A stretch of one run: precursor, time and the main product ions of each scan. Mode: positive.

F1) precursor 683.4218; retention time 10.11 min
149.0582 = 10 / 169.1074 = 11 / 177.0494 = 11 / 208.0260 = 9 / 209.1035 = 12 / 262.1780 = 9 / 311.2708 = 11 / 321.2274 = 9 / 327.0474 = 10 / 353.1002 = 13 / 355.1779 = 9 / 431.1506 = 9 / 453.2207 = 25 / 454.2197 = 11 / 477.2262 = 10 / 513.1680 = 10 / 557.1944 = 15 / 557.2705 = 14 / 579.3585 = 24 / 579.4189 = 13 / 580.3574 = 9 / 582.3586 = 13 / 596.3411 = 9 / 607.3798 = 18 / 622.4023 = 9 / 680.4811 = 10 / 681.4224 = 11 / 683.4199 = 100

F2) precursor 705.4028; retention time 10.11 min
159.0798 = 3 / 177.1247 = 3 / 191.0899 = 4 / 191.1425 = 8 / 193.0094 = 3 / 200.1025 = 3 / 223.1002 = 3 / 239.1010 = 4 / 261.1862 = 4 / 272.1113 = 3 / 279.1971 = 5 / 297.0827 = 3 / 323.0642 = 3 / 355.0835 = 3 / 493.2490 = 9 / 495.2686 = 3 / 549.3093 = 10 / 593.4102 = 5 / 605.3691 = 7 / 606.3714 = 5 / 649.1317 = 5 / 661.4414 = 10 / 662.4290 = 10 / 663.4528 = 4 / 701.4720 = 3 / 703.4013 = 3 / 703.4646 = 4 / 705.4003 = 100

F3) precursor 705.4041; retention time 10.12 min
135.0745 = 3 / 140.9781 = 3 / 163.1495 = 3 / 181.0820 = 3 / 201.1520 = 3 / 215.0530 = 3 / 217.1191 = 3 / 219.1703 = 4 / 264.1353 = 3 / 271.0946 = 3 / 279.1895 = 3 / 297.2196 = 4 / 299.2526 = 3 / 493.2399 = 4 / 511.1714 = 3 / 533.3721 = 4 / 549.3056 = 3 / 597.5023 = 3 / 605.3799 = 11 / 617.3805 = 3 / 634.3303 = 3 / 645.4698 = 4 / 661.4372 = 9 / 662.4427 = 5 / 683.4128 = 3 / 703.4028 = 6 / 703.4946 = 3 / 705.4073 = 100

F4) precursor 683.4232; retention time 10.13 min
105.0665 = 23 / 117.9541 = 17 / 149.1314 = 20 / 153.1017 = 18 / 164.1177 = 24 / 167.9910 = 17 / 173.1352 = 18 / 248.0340 = 15 / 259.2241 = 15 / 267.1928 = 19 / 327.0773 = 49 / 328.0782 = 23 / 353.0845 = 40 / 423.9893 = 15 / 431.1453 = 19 / 453.2077 = 23 / 479.1848 = 24 / 479.2268 = 16 / 557.2862 = 37 / 559.2852 = 19 / 579.3485 = 30 / 580.3551 = 24 / 581.3826 = 16 / 605.3597 = 21 / 680.6018 = 15 / 681.2708 = 24 / 681.4982 = 17 / 683.4293 = 100

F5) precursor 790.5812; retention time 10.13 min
145.0985 = 4 / 167.0974 = 6 / 190.9006 = 6 / 235.1479 = 6 / 255.2039 = 4 / 259.1387 = 6 / 263.0994 = 8 / 267.9520 = 4 / 303.0206 = 5 / 344.2564 = 4 / 348.1982 = 4 / 436.2738 = 5 / 501.2411 = 4 / 548.3965 = 5 / 577.3648 = 4 / 593.3787 = 6 / 617.5632 = 5 / 621.2604 = 5 / 623.4092 = 4 / 649.4595 = 5 / 678.4468 = 8 / 679.4484 = 13 / 705.4011 = 8 / 733.4836 = 5 / 733.5252 = 6 / 786.5739 = 12 / 787.6042 = 8 / 790.5769 = 100

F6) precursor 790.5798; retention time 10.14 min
109.0356 = 9 / 124.0864 = 6 / 235.0795 = 6 / 261.2237 = 5 / 300.2590 = 9 / 320.1221 = 5 / 396.1996 = 6 / 407.2287 = 5 / 422.2603 = 5 / 474.3230 = 4 / 588.9635 = 4 / 604.4536 = 5 / 607.4166 = 5 / 608.4113 = 6 / 634.5023 = 5 / 675.4745 = 5 / 678.4443 = 11 / 679.4641 = 9 / 729.6464 = 7 / 734.4988 = 6 / 786.0516 = 7 / 786.5643 = 13 / 786.6108 = 8 / 787.0682 = 9 / 787.5256 = 7 / 787.5613 = 10 / 787.6909 = 4 / 790.5814 = 100

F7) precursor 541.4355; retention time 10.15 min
120.9628 = 4 / 133.9778 = 5 / 168.0043 = 6 / 173.0786 = 7 / 175.0153 = 4 / 204.9697 = 5 / 227.1224 = 5 / 261.1239 = 42 / 262.9432 = 4 / 279.1393 = 9 / 283.2838 = 5 / 287.1511 = 5 / 373.3485 = 4 / 387.1390 = 5 / 401.1171 = 4 / 401.1940 = 5 / 401.2779 = 91 / 402.2827 = 33 / 403.2848 = 5 / 404.2943 = 4 / 408.2675 = 5 / 435.3451 = 5 / 493.4515 = 4 / 497.2047 = 4 / 538.4932 = 4 / 539.4186 = 4 / 539.4826 = 4 / 541.4333 = 100

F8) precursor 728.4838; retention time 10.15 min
136.0339 = 13 / 149.1283 = 12 / 195.0006 = 48 / 257.0619 = 10 / 323.1387 = 11 / 337.1911 = 10 / 350.2155 = 10 / 431.1341 = 16 / 431.1602 = 11 / 453.2266 = 28 / 479.2420 = 11 / 517.3264 = 12 / 537.4891 = 26 / 557.2768 = 33 / 558.2784 = 21 / 559.4963 = 14 / 579.3541 = 29 / 580.5836 = 11 / 605.3835 = 20 / 606.3818 = 11 / 683.3682 = 15 / 683.4280 = 100 / 684.4282 = 43 / 685.4513 = 13 / 686.4135 = 10 / 689.4089 = 10 / 725.5424 = 10 / 725.5873 = 10

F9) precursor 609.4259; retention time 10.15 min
178.1711 = 4 / 231.0637 = 4 / 232.0854 = 5 / 239.0936 = 4 / 246.0411 = 5 / 247.1989 = 8 / 279.1584 = 3 / 281.8389 = 2 / 282.2746 = 4 / 285.0069 = 7 / 287.1366 = 5 / 298.0440 = 3 / 299.3015 = 3 / 310.3073 = 5 / 311.3128 = 2 / 401.2680 = 6 / 415.0340 = 2 / 474.3135 = 4 / 533.4466 = 4 / 543.4619 = 4 / 567.0880 = 3 / 567.2729 = 3 / 590.4551 = 3 / 602.0305 = 4 / 606.4922 = 3 / 607.2607 = 3 / 607.5156 = 4 / 609.4275 = 100

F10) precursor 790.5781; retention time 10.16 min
175.1568 = 45 / 177.1249 = 37 / 226.0681 = 43 / 297.0907 = 48 / 299.2619 = 42 / 313.1393 = 40 / 327.0815 = 39 / 346.1941 = 44 / 378.1737 = 37 / 390.1918 = 38 / 395.1041 = 35 / 416.9730 = 35 / 421.3493 = 37 / 445.2843 = 36 / 532.3950 = 40 / 533.3786 = 38 / 541.4230 = 54 / 548.4050 = 41 / 678.4456 = 79 / 683.6694 = 35 / 718.5522 = 38 / 733.5511 = 73 / 741.3547 = 38 / 786.5296 = 46 / 786.5783 = 61 / 787.0164 = 41 / 787.5928 = 46 / 788.5529 = 100

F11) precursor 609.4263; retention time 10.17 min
105.0676 = 6 / 147.0635 = 12 / 153.1615 = 6 / 221.0812 = 10 / 222.0902 = 7 / 239.0924 = 12 / 247.1969 = 6 / 266.9949 = 28 / 274.2382 = 6 / 279.1540 = 8 / 281.0521 = 13 / 282.0528 = 9 / 283.0042 = 7 / 295.0965 = 9 / 298.9588 = 6 / 299.0628 = 20 / 310.3101 = 6 / 326.9066 = 9 / 355.0725 = 18 / 356.0717 = 15 / 400.9878 = 7 / 415.0430 = 6 / 416.0283 = 6 / 416.0489 = 7 / 417.0154 = 8 / 441.0309 = 6 / 541.4285 = 6 / 609.4319 = 100

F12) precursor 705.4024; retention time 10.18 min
161.0848 = 2 / 162.9043 = 1 / 190.1246 = 5 / 226.1272 = 2 / 245.0923 = 1 / 245.1168 = 3 / 276.1573 = 3 / 277.1636 = 2 / 286.1421 = 4 / 297.2227 = 1 / 304.1515 = 2 / 322.1654 = 4 / 323.1727 = 2 / 350.1617 = 2 / 368.1774 = 2 / 416.2745 = 1 / 434.2886 = 6 / 436.3007 = 1 / 462.2873 = 5 / 520.3681 = 2 / 546.4189 = 2 / 554.9913 = 1 / 592.3713 = 2 / 592.4192 = 2 / 620.2955 = 1 / 702.5203 = 2 / 703.5079 = 2 / 705.4025 = 100

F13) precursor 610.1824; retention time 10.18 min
147.0669 = 13 / 149.0477 = 15 / 167.0572 = 11 / 175.0188 = 5 / 221.0817 = 21 / 222.0893 = 8 / 239.0945 = 53 / 240.1015 = 6 / 267.0018 = 31 / 281.0487 = 21 / 282.0444 = 18 / 285.0130 = 43 / 287.0127 = 14 / 299.0603 = 35 / 300.0628 = 10 / 343.0591 = 6 / 355.0714 = 100 / 356.0719 = 20 / 357.0675 = 16 / 359.0266 = 6 / 400.9811 = 20 / 401.9794 = 8 / 402.9776 = 9 / 415.0359 = 9 / 419.0022 = 10 / 419.9910 = 7 / 420.9977 = 6 / 607.4084 = 8

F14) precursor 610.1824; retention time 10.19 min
147.0664 = 28 / 149.0447 = 52 / 150.0455 = 14 / 167.0540 = 32 / 220.9478 = 11 / 221.0843 = 52 / 222.0805 = 20 / 225.0365 = 12 / 239.0891 = 30 / 240.0946 = 12 / 266.9984 = 76 / 281.0499 = 53 / 285.0055 = 91 / 286.0116 = 26 / 287.0053 = 20 / 288.1372 = 11 / 299.0613 = 54 / 355.0712 = 100 / 356.0692 = 41 / 357.0712 = 27 / 358.0761 = 18 / 400.9840 = 27 / 401.9998 = 18 / 415.0441 = 22 / 417.0114 = 12 / 418.9971 = 17 / 421.0101 = 16 / 489.0830 = 13

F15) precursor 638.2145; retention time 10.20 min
109.0976 = 12 / 115.9695 = 9 / 138.1342 = 8 / 177.1598 = 14 / 189.1628 = 11 / 217.0247 = 12 / 230.1902 = 10 / 243.1639 = 8 / 259.2458 = 7 / 277.1269 = 7 / 310.3181 = 14 / 335.2230 = 7 / 370.3059 = 8 / 373.1180 = 7 / 387.0922 = 6 / 415.2046 = 9 / 415.3288 = 7 / 484.2364 = 10 / 504.2756 = 9 / 505.2910 = 100 / 521.6555 = 6 / 546.2753 = 7 / 576.3772 = 10 / 583.3977 = 10 / 593.4297 = 9 / 634.4798 = 8 / 635.5605 = 7 / 636.5441 = 10

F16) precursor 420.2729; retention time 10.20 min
109.0076 = 8 / 124.0046 = 12 / 124.0225 = 6 / 134.9740 = 10 / 167.9937 = 100 / 168.9967 = 30 / 169.9857 = 8 / 199.0022 = 10 / 205.0883 = 6 / 238.1095 = 10 / 240.7975 = 3 / 243.9998 = 6 / 262.0845 = 14 / 273.1772 = 11 / 290.1530 = 6 / 339.1797 = 5 / 340.3614 = 10

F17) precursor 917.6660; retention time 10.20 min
148.0667 = 6 / 183.0646 = 8 / 217.1079 = 7 / 244.1316 = 7 / 307.1905 = 8 / 308.2645 = 6 / 358.2597 = 7 / 361.9864 = 6 / 363.0355 = 6 / 404.2256 = 7 / 426.1862 = 6 / 475.2840 = 6 / 578.4081 = 5 / 642.2625 = 5 / 683.4257 = 9 / 703.4609 = 7 / 750.1257 = 5 / 751.4578 = 7 / 753.5430 = 4 / 757.6630 = 5 / 788.2091 = 5 / 834.0125 = 4 / 858.1433 = 8 / 871.3347 = 5 / 886.5187 = 4 / 914.6588 = 4 / 915.7027 = 10 / 917.6733 = 100

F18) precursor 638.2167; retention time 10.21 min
96.0837 = 25 / 127.0524 = 27 / 129.0091 = 15 / 133.1013 = 22 / 137.1275 = 17 / 174.1331 = 13 / 177.1618 = 27 / 178.1501 = 22 / 189.1656 = 22 / 194.1489 = 14 / 197.1371 = 16 / 207.1134 = 18 / 246.9851 = 17 / 274.1154 = 26 / 279.0215 = 13 / 327.1867 = 12 / 353.1720 = 13 / 383.1495 = 15 / 432.1830 = 25 / 468.3350 = 15 / 477.9837 = 23 / 499.3043 = 18 / 505.2890 = 100 / 506.2993 = 33 / 541.4490 = 11 / 553.0895 = 11 / 556.9413 = 12 / 628.1107 = 16

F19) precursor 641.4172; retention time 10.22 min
115.9633 = 9 / 124.0868 = 13 / 125.0772 = 8 / 133.0225 = 11 / 137.0670 = 8 / 158.9635 = 10 / 192.1509 = 10 / 224.1343 = 8 / 225.0368 = 10 / 233.1700 = 8 / 282.9298 = 7 / 305.3078 = 8 / 307.0184 = 9 / 473.2936 = 11 / 505.2896 = 89 / 506.3038 = 23 / 507.3141 = 12 / 529.0707 = 8 / 575.4741 = 7 / 596.9763 = 10 / 602.0853 = 8 / 607.8961 = 10 / 611.3666 = 10 / 614.5566 = 9 / 624.6142 = 13 / 638.4446 = 9 / 638.5404 = 8 / 641.4200 = 100

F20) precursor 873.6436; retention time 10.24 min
95.1251 = 3 / 170.9687 = 3 / 181.0480 = 3 / 186.9448 = 5 / 191.0564 = 4 / 191.1148 = 4 / 214.1255 = 4 / 255.2171 = 4 / 281.0248 = 4 / 305.2454 = 4 / 310.0562 = 3 / 310.9841 = 3 / 317.1617 = 4 / 491.3542 = 3 / 523.8301 = 3 / 571.2178 = 3 / 607.5078 = 3 / 633.0756 = 5 / 705.3153 = 3 / 705.4099 = 6 / 747.9729 = 4 / 794.9509 = 4 / 806.0396 = 3 / 818.9888 = 3 / 869.6447 = 4 / 871.6241 = 8 / 871.7139 = 4 / 873.6433 = 100

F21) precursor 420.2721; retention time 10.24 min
159.0195 = 10 / 167.9934 = 100 / 168.0274 = 15 / 168.9966 = 7 / 169.9902 = 6 / 184.9778 = 10 / 199.0811 = 8 / 242.1493 = 4 / 281.0342 = 8 / 360.2065 = 4 / 418.2888 = 5 / 420.2688 = 5

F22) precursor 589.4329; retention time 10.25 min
123.1159 = 12 / 154.1134 = 19 / 167.9951 = 18 / 181.9458 = 10 / 205.0985 = 21 / 229.8732 = 12 / 241.8879 = 10 / 253.0579 = 10 / 260.9151 = 13 / 309.1227 = 17 / 353.1307 = 14 / 357.1426 = 14 / 389.2452 = 14 / 435.2686 = 18 / 448.9838 = 9 / 449.0847 = 10 / 449.2831 = 43 / 450.2858 = 17 / 475.9878 = 12 / 505.9720 = 12 / 568.4269 = 12 / 586.4349 = 19 / 586.5101 = 15 / 587.4254 = 12 / 587.4926 = 12 / 587.5431 = 32 / 587.7098 = 14 / 589.4255 = 100

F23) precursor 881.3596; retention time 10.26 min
170.9707 = 47 / 201.0927 = 15 / 205.0612 = 19 / 216.9055 = 18 / 279.0761 = 24 / 300.9999 = 13 / 304.0161 = 12 / 336.1129 = 11 / 353.0952 = 100 / 353.1436 = 16 / 355.0981 = 24 / 357.0270 = 12 / 375.0260 = 13 / 385.0965 = 19 / 533.1417 = 15 / 534.1304 = 18 / 543.1899 = 11 / 596.4281 = 12 / 617.2291 = 54 / 618.2224 = 21 / 619.2277 = 18 / 627.3030 = 11 / 669.9420 = 11 / 740.3292 = 13 / 877.6604 = 19 / 878.5840 = 29 / 879.6171 = 34 / 881.3530 = 17

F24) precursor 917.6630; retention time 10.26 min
212.9931 = 7 / 250.9054 = 6 / 281.2436 = 5 / 291.8782 = 6 / 307.2756 = 5 / 338.9611 = 6 / 431.2082 = 6 / 437.1958 = 10 / 448.1086 = 7 / 453.2193 = 6 / 493.2996 = 7 / 573.4938 = 7 / 580.3878 = 8 / 655.2539 = 6 / 706.3867 = 8 / 742.3524 = 8 / 745.3468 = 8 / 750.3378 = 7 / 752.4646 = 4 / 753.4979 = 4 / 782.4420 = 4 / 873.3672 = 4 / 914.3373 = 7 / 914.4369 = 5 / 915.2845 = 5 / 915.6266 = 11 / 915.6823 = 5 / 917.6683 = 100

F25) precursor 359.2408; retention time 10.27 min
133.9773 = 12 / 163.0055 = 18 / 177.1110 = 5 / 199.0013 = 9 / 224.0847 = 10 / 292.1465 = 8 / 297.0291 = 13 / 300.1517 = 14 / 312.3078 = 12 / 318.1341 = 21 / 357.1968 = 14 / 359.2377 = 100

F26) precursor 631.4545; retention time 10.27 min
117.0657 = 20 / 150.0495 = 20 / 161.0595 = 14 / 174.0936 = 14 / 175.1477 = 18 / 199.0040 = 14 / 224.0188 = 14 / 243.1292 = 12 / 257.1900 = 14 / 266.2469 = 19 / 309.1230 = 20 / 310.1499 = 16 / 379.1801 = 12 / 449.2450 = 14 / 449.2749 = 20 / 451.3079 = 14 / 495.2997 = 18 / 508.9111 = 18 / 529.9963 = 14 / 563.4651 = 100 / 564.4808 = 22 / 566.4747 = 14 / 589.2527 = 14 / 589.4489 = 35 / 590.4490 = 17 / 622.0046 = 16 / 629.4498 = 22 / 629.4871 = 19

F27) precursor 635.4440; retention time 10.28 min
102.0604 = 8 / 115.0542 = 6 / 163.0211 = 4 / 176.9072 = 5 / 221.1053 = 4 / 243.1359 = 22 / 244.1453 = 10 / 255.0656 = 8 / 262.1987 = 5 / 376.3250 = 4 / 420.1970 = 5 / 430.2733 = 7 / 432.2852 = 4 / 462.3292 = 4 / 467.2317 = 6 / 470.3923 = 5 / 471.2798 = 17 / 564.4657 = 10 / 578.3654 = 6 / 579.3732 = 5 / 611.9086 = 5 / 620.3589 = 5 / 620.4207 = 7 / 621.4310 = 5 / 628.2178 = 4 / 633.1475 = 7 / 633.4291 = 6 / 635.4422 = 100

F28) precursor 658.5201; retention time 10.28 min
119.0811 = 19 / 151.0717 = 43 / 161.0800 = 28 / 165.0922 = 100 / 167.9975 = 34 / 173.0925 = 21 / 176.0137 = 20 / 205.1527 = 26 / 221.1533 = 37 / 225.1271 = 46 / 227.1261 = 18 / 281.1895 = 40 / 331.0252 = 16 / 333.1419 = 34 / 334.1509 = 17 / 376.3346 = 21 / 378.2780 = 19 / 389.2051 = 53 / 392.3029 = 85 / 393.3110 = 33 / 430.3755 = 18 / 435.3268 = 18 / 445.2361 = 21 / 445.2713 = 39 / 610.4893 = 19 / 617.0428 = 17 / 656.4909 = 19 / 656.5463 = 17

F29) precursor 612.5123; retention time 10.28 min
130.0255 = 10 / 148.0214 = 11 / 149.0441 = 11 / 151.0470 = 12 / 162.9919 = 12 / 175.0161 = 95 / 206.1058 = 13 / 231.0764 = 100 / 249.0930 = 11 / 263.2357 = 9 / 266.9976 = 11 / 286.0001 = 11 / 287.1419 = 27 / 358.9510 = 11 / 367.2930 = 13 / 391.8019 = 15 / 411.3128 = 10 / 427.3298 = 10 / 456.9795 = 11 / 494.4268 = 10 / 526.9459 = 11 / 529.8675 = 9 / 541.3450 = 10 / 547.3163 = 14 / 547.9787 = 9 / 591.5417 = 10 / 609.5037 = 10 / 609.6314 = 14

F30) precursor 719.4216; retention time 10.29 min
137.0412 = 31 / 162.1017 = 36 / 164.1107 = 30 / 195.0004 = 100 / 210.1040 = 37 / 219.0635 = 41 / 239.0383 = 28 / 257.2226 = 31 / 262.1620 = 30 / 313.2768 = 28 / 388.2981 = 35 / 402.1979 = 36 / 406.1168 = 36 / 423.0012 = 31 / 433.2495 = 28 / 465.1643 = 29 / 476.3670 = 31 / 494.3303 = 30 / 511.2427 = 36 / 511.4661 = 32 / 563.4780 = 29 / 577.4000 = 31 / 636.4523 = 31 / 653.4957 = 29 / 694.2394 = 47 / 716.5300 = 28 / 717.5152 = 31 / 717.5698 = 30

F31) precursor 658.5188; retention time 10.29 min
95.0806 = 19 / 126.0742 = 17 / 137.0990 = 31 / 165.0896 = 100 / 184.8902 = 16 / 198.9036 = 20 / 221.1490 = 22 / 225.1371 = 23 / 239.1031 = 17 / 258.1128 = 15 / 278.0870 = 13 / 281.1994 = 17 / 295.1646 = 13 / 315.1572 = 17 / 333.1119 = 15 / 333.1616 = 17 / 367.2533 = 13 / 377.2836 = 22 / 389.2057 = 35 / 390.2096 = 14 / 392.3093 = 42 / 409.2523 = 19 / 445.2836 = 16 / 449.2225 = 13 / 488.3142 = 15 / 523.4120 = 15 / 535.9794 = 21 / 541.4256 = 13

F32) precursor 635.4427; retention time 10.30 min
121.0639 = 7 / 124.0862 = 7 / 193.0893 = 7 / 203.1360 = 7 / 218.1089 = 9 / 228.1120 = 11 / 231.8975 = 6 / 241.1005 = 7 / 243.1333 = 17 / 297.1709 = 6 / 316.1692 = 6 / 332.2884 = 7 / 419.9730 = 8 / 437.2954 = 6 / 521.3454 = 6 / 539.4473 = 7 / 548.2944 = 6 / 565.4598 = 6 / 579.3726 = 11 / 591.4305 = 8 / 597.4811 = 9 / 597.5325 = 6 / 605.3970 = 8 / 617.6376 = 5 / 620.4275 = 14 / 621.4453 = 6 / 633.3922 = 7 / 635.4442 = 100

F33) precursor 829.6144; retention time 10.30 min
101.0689 = 4 / 161.9863 = 2 / 213.1472 = 4 / 225.0379 = 3 / 229.0920 = 3 / 230.1165 = 3 / 277.1591 = 3 / 322.1990 = 4 / 335.2065 = 3 / 368.2122 = 3 / 426.8806 = 2 / 445.3038 = 3 / 462.9940 = 2 / 466.2325 = 2 / 480.3332 = 4 / 519.4670 = 3 / 522.3390 = 3 / 535.2150 = 3 / 538.1643 = 3 / 548.3309 = 2 / 569.2109 = 2 / 591.4290 = 3 / 705.3959 = 4 / 742.5662 = 2 / 767.4757 = 3 / 826.5411 = 3 / 827.5870 = 2 / 829.6122 = 100

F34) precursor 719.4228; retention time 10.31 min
109.1082 = 6 / 148.1235 = 4 / 195.0038 = 7 / 210.0855 = 4 / 215.1061 = 4 / 302.1912 = 5 / 314.2744 = 6 / 335.1870 = 4 / 338.1400 = 4 / 365.2440 = 4 / 372.1662 = 4 / 410.2317 = 4 / 418.3515 = 5 / 419.2246 = 6 / 447.3271 = 6 / 448.3215 = 6 / 453.2119 = 4 / 455.3851 = 5 / 475.0257 = 4 / 499.6921 = 5 / 545.4730 = 4 / 562.4304 = 4 / 566.3477 = 4 / 572.9340 = 4 / 576.4712 = 4 / 583.1891 = 4 / 717.4534 = 9 / 719.4155 = 100

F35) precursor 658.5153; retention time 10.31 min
105.0689 = 33 / 122.9251 = 28 / 127.0731 = 22 / 140.0756 = 22 / 147.0854 = 24 / 150.0945 = 22 / 156.1407 = 32 / 183.0498 = 28 / 221.1559 = 22 / 225.0743 = 21 / 226.1361 = 27 / 278.2453 = 22 / 281.1926 = 28 / 356.1112 = 20 / 356.2809 = 18 / 386.2459 = 19 / 389.2179 = 100 / 392.3135 = 91 / 465.2504 = 20 / 467.7939 = 23 / 482.9805 = 20 / 495.9380 = 23 / 571.3187 = 19 / 629.0072 = 20 / 643.5754 = 38 / 656.4766 = 23 / 656.6001 = 39 / 658.5142 = 92

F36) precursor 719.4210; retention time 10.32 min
195.0029 = 6 / 219.1794 = 5 / 263.1295 = 5 / 299.2523 = 4 / 323.8050 = 4 / 327.2831 = 3 / 339.2155 = 7 / 366.2458 = 3 / 419.2296 = 3 / 439.1859 = 4 / 445.2408 = 5 / 449.2927 = 4 / 453.2097 = 3 / 476.3918 = 4 / 495.2651 = 6 / 519.1921 = 3 / 555.3270 = 3 / 607.3954 = 3 / 613.5954 = 3 / 626.5662 = 4 / 651.4292 = 4 / 651.4821 = 4 / 661.4454 = 3 / 663.4363 = 3 / 663.5146 = 4 / 716.5767 = 5 / 717.4855 = 5 / 719.4207 = 100

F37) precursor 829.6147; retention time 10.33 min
125.0814 = 11 / 166.1180 = 9 / 173.1331 = 8 / 179.1051 = 6 / 242.1066 = 7 / 257.1302 = 8 / 311.2915 = 6 / 323.2539 = 8 / 340.1072 = 5 / 368.9073 = 8 / 423.1904 = 5 / 453.2031 = 4 / 466.3500 = 5 / 477.3109 = 9 / 513.0463 = 7 / 521.0799 = 6 / 542.2607 = 6 / 562.2838 = 5 / 590.3680 = 9 / 607.2672 = 6 / 625.2797 = 6 / 725.0214 = 5 / 771.6304 = 5 / 790.1147 = 5 / 797.5763 = 5 / 812.6533 = 7 / 827.5914 = 6 / 829.6113 = 100

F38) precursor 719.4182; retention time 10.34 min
207.1472 = 4 / 271.0223 = 5 / 335.1896 = 5 / 363.1690 = 3 / 435.3377 = 3 / 439.2011 = 8 / 476.3633 = 4 / 495.1866 = 4 / 495.2692 = 50 / 496.2640 = 17 / 551.2477 = 7 / 551.3268 = 47 / 552.3036 = 4 / 552.3376 = 5 / 590.6623 = 4 / 597.5057 = 6 / 606.4306 = 6 / 607.3868 = 47 / 607.5149 = 4 / 608.3981 = 4 / 635.3184 = 4 / 651.4866 = 4 / 663.4557 = 34 / 664.4476 = 12 / 682.3132 = 4 / 715.5598 = 4 / 717.5314 = 8 / 719.4134 = 100

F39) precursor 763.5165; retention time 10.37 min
98.0709 = 2 / 100.0753 = 5 / 101.0707 = 100 / 102.0730 = 4 / 102.1241 = 12 / 226.1539 = 5 / 249.1370 = 5 / 369.0467 = 6 / 417.3705 = 4 / 459.3030 = 3 / 477.1659 = 2 / 526.1210 = 2 / 608.3910 = 5 / 623.4825 = 3 / 663.3008 = 3 / 664.3212 = 12 / 664.4375 = 7 / 664.4911 = 4 / 666.3140 = 2 / 692.4773 = 3 / 693.4293 = 3 / 719.3721 = 4 / 719.4191 = 3 / 727.4786 = 5 / 737.3760 = 3 / 759.5817 = 9 / 760.5703 = 7 / 760.6700 = 7

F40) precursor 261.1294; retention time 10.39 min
132.0578 = 10 / 149.0586 = 12 / 202.0714 = 9 / 216.1723 = 9 / 217.8828 = 10 / 220.8728 = 12 / 229.1278 = 9 / 261.1290 = 100

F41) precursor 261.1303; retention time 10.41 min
174.0060 = 11 / 202.0209 = 16 / 212.8846 = 8 / 221.1183 = 12 / 228.9012 = 13 / 244.1540 = 10 / 261.1317 = 100

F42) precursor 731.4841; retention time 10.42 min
109.0996 = 7 / 165.1599 = 7 / 173.0752 = 5 / 176.9932 = 6 / 195.0020 = 36 / 195.0430 = 6 / 208.9840 = 6 / 217.1875 = 7 / 261.1266 = 5 / 299.2639 = 6 / 328.0481 = 5 / 405.2201 = 5 / 419.2208 = 6 / 434.2249 = 5 / 441.0586 = 6 / 453.2354 = 5 / 537.4872 = 16 / 594.3662 = 6 / 648.4189 = 5 / 685.4204 = 7 / 686.4377 = 81 / 687.3628 = 5 / 687.4446 = 100 / 688.4403 = 23 / 689.4557 = 8 / 729.4833 = 6 / 729.9786 = 6 / 731.4844 = 10

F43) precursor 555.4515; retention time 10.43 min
127.1471 = 10 / 173.0211 = 8 / 254.2434 = 13 / 255.0228 = 6 / 255.9782 = 3 / 261.1225 = 18 / 262.1240 = 11 / 275.1209 = 12 / 282.2718 = 5 / 299.1982 = 10 / 306.9786 = 9 / 381.2900 = 7 / 401.2736 = 15 / 403.2987 = 9 / 426.4166 = 4 / 474.2246 = 6 / 487.1491 = 10 / 508.3596 = 7 / 511.3854 = 7 / 512.4822 = 8 / 514.4114 = 9 / 524.3273 = 4 / 546.2955 = 4 / 553.3846 = 9 / 555.4569 = 100

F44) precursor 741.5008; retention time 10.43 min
110.0701 = 8 / 115.0722 = 10 / 176.9881 = 14 / 192.0063 = 11 / 195.0014 = 27 / 351.2669 = 8 / 396.1467 = 8 / 404.9598 = 7 / 423.1700 = 8 / 454.2203 = 9 / 467.2359 = 9 / 480.2289 = 9 / 494.2617 = 11 / 557.2811 = 9 / 571.3603 = 8 / 573.2118 = 7 / 593.3511 = 7 / 619.4024 = 7 / 685.4265 = 30 / 685.4758 = 11 / 686.4326 = 9 / 697.4436 = 38 / 698.4705 = 13 / 739.1815 = 9 / 739.4661 = 26 / 739.6931 = 9 / 739.8460 = 8 / 741.5016 = 100

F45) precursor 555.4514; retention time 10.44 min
117.9661 = 30 / 261.1234 = 27 / 288.1582 = 19 / 294.0938 = 15 / 300.1496 = 12 / 354.9752 = 13 / 371.1862 = 13 / 371.2147 = 14 / 403.2788 = 21 / 415.3031 = 48 / 417.3071 = 14 / 428.4110 = 13 / 432.9678 = 16 / 433.3874 = 19 / 446.4382 = 17 / 467.9286 = 16 / 470.9663 = 17 / 489.4644 = 12 / 513.9656 = 10 / 514.4134 = 21 / 553.3598 = 25 / 553.4322 = 14 / 555.4504 = 100

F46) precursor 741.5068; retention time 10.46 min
101.0713 = 8 / 124.0913 = 5 / 132.0965 = 6 / 170.0867 = 8 / 195.0024 = 26 / 216.9645 = 7 / 257.2205 = 5 / 259.2479 = 5 / 309.1421 = 5 / 310.1339 = 6 / 327.0787 = 5 / 329.0738 = 5 / 392.0727 = 6 / 423.1974 = 6 / 453.2172 = 6 / 559.5199 = 5 / 620.4138 = 6 / 685.4383 = 6 / 697.4310 = 11 / 697.4802 = 6 / 699.0445 = 7 / 726.4691 = 6 / 737.5364 = 10 / 738.8424 = 9 / 739.1710 = 5 / 739.4750 = 8 / 739.8342 = 9 / 741.5018 = 100

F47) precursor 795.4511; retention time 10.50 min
128.0937 = 5 / 137.0406 = 5 / 161.0180 = 3 / 237.1095 = 3 / 240.9590 = 4 / 248.1165 = 3 / 269.1017 = 4 / 460.3227 = 6 / 489.2082 = 4 / 496.2889 = 4 / 527.4657 = 5 / 528.3159 = 6 / 528.3437 = 5 / 593.3823 = 5 / 630.4395 = 4 / 663.3980 = 3 / 717.8976 = 4 / 733.5406 = 4 / 733.6741 = 4 / 734.4745 = 3 / 745.2913 = 3 / 748.5900 = 4 / 755.5181 = 6 / 757.5634 = 4 / 792.6041 = 3 / 793.5022 = 5 / 793.5691 = 3 / 795.4523 = 100

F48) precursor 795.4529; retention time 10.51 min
101.0681 = 3 / 134.0697 = 2 / 136.0814 = 3 / 189.1264 = 3 / 198.8527 = 2 / 206.9932 = 3 / 213.1442 = 3 / 239.2404 = 4 / 361.2901 = 3 / 381.7500 = 4 / 467.2316 = 2 / 470.9870 = 3 / 481.0094 = 2 / 559.5171 = 3 / 656.9501 = 3 / 670.4078 = 2 / 701.0659 = 3 / 701.4971 = 2 / 709.3488 = 3 / 719.3589 = 4 / 733.5400 = 4 / 754.9988 = 3 / 755.5115 = 5 / 756.5143 = 5 / 757.0118 = 3 / 792.0237 = 2 / 793.5065 = 4 / 795.4527 = 100

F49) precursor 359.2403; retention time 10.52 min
119.9520 = 5 / 173.0788 = 15 / 241.0229 = 13 / 251.9910 = 8 / 266.0492 = 17 / 315.0733 = 8 / 339.2368 = 18 / 359.2363 = 100

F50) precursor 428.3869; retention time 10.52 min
115.9621 = 8 / 120.0266 = 5 / 207.0080 = 4 / 232.0413 = 8 / 278.1308 = 4 / 291.1118 = 8 / 292.9952 = 8 / 311.2968 = 7 / 314.1712 = 5 / 343.0481 = 5 / 371.3877 = 7 / 373.0647 = 6 / 413.3671 = 10 / 425.4505 = 7 / 428.3902 = 100

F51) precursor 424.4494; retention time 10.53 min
115.9649 = 19 / 116.9695 = 6 / 130.1196 = 6 / 130.1559 = 17 / 135.9686 = 9 / 171.0303 = 18 / 173.0074 = 15 / 185.0179 = 12 / 205.0435 = 12 / 217.0591 = 8 / 269.0823 = 11 / 312.1743 = 8 / 334.1418 = 12 / 341.9613 = 11 / 351.1609 = 8 / 354.3736 = 13 / 368.3855 = 44 / 376.0033 = 14 / 380.9951 = 8 / 403.2033 = 8 / 404.3759 = 10 / 424.4526 = 100

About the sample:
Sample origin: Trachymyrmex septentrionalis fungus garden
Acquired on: maXis
Study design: Fungus garden extracts from Trachymyrmex septentrionalis ant colonies were profiled by LC-MS/MS to test an ion identity networking workflow. The design is observational across colonies, with methanol blanks and a standard mix.
Method: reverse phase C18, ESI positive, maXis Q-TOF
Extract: dichloromethane-methanol 2:1
Latitude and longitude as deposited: 34.58 N, 78.45 W
Material: fungus garden
Study: IIN - Fungus-growing T. septentrionalis Gardens Extracts LC-MS/MS
Keywords: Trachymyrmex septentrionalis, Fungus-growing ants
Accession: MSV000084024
